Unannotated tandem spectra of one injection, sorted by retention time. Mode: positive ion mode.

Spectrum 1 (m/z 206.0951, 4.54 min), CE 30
```text
189.074   100
147.064   56
146.060   15
145.084   10
160.095   7
119.069   6
171.064   4
133.084   4
188.071   3
190.076   3
118.065   3
```

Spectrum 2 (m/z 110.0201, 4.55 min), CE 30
```text
51.695   100
88.777   94
83.603   86
```

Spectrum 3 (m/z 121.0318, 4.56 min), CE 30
```text
67.872   100
97.426   46
113.835   11
75.347   11
51.443   10
```

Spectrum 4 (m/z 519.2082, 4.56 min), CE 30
```text
315.119   100
265.082   82
299.062   29
91.057   19
188.070   15
205.096   14
167.056   14
239.102   12
316.126   8
```

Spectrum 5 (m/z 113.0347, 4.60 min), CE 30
```text
85.039   100
101.386   92
```

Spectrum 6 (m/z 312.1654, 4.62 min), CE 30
```text
312.165   100
221.103   47
87.044   41
84.081   36
103.039   29
234.827   25
130.950   24
```

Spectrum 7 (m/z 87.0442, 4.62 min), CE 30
```text
70.066   100
87.044   17
71.050   12
53.039   6
59.050   5
```

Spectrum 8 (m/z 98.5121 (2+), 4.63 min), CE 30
```text
81.070   100
87.004   39
79.055   29
113.964   18
57.935   17
72.938   16
55.055   15
131.975   13
70.065   12
71.050   10
88.004   10
96.010   8
70.446   7
97.010   7
90.948   7
54.329   6
87.621   6
98.512   6
55.935   6
162.230   6
138.036   6
76.040   6
65.005   5
129.630   5
71.061   5
```

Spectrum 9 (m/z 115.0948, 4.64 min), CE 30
```text
97.426   100
76.959   95
```

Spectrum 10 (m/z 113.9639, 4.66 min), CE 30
```text
69.553   100
89.693   43
86.767   39
94.753   36
51.260   36
```

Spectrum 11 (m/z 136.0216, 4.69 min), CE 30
```text
68.416   100
97.423   29
136.021   27
97.428   26
63.622   19
59.512   19
56.282   15
```

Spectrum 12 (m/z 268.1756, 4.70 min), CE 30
```text
110.071   100
91.054   53
```

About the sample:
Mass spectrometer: Thermo Scientific Q Exactive Plus
Accession: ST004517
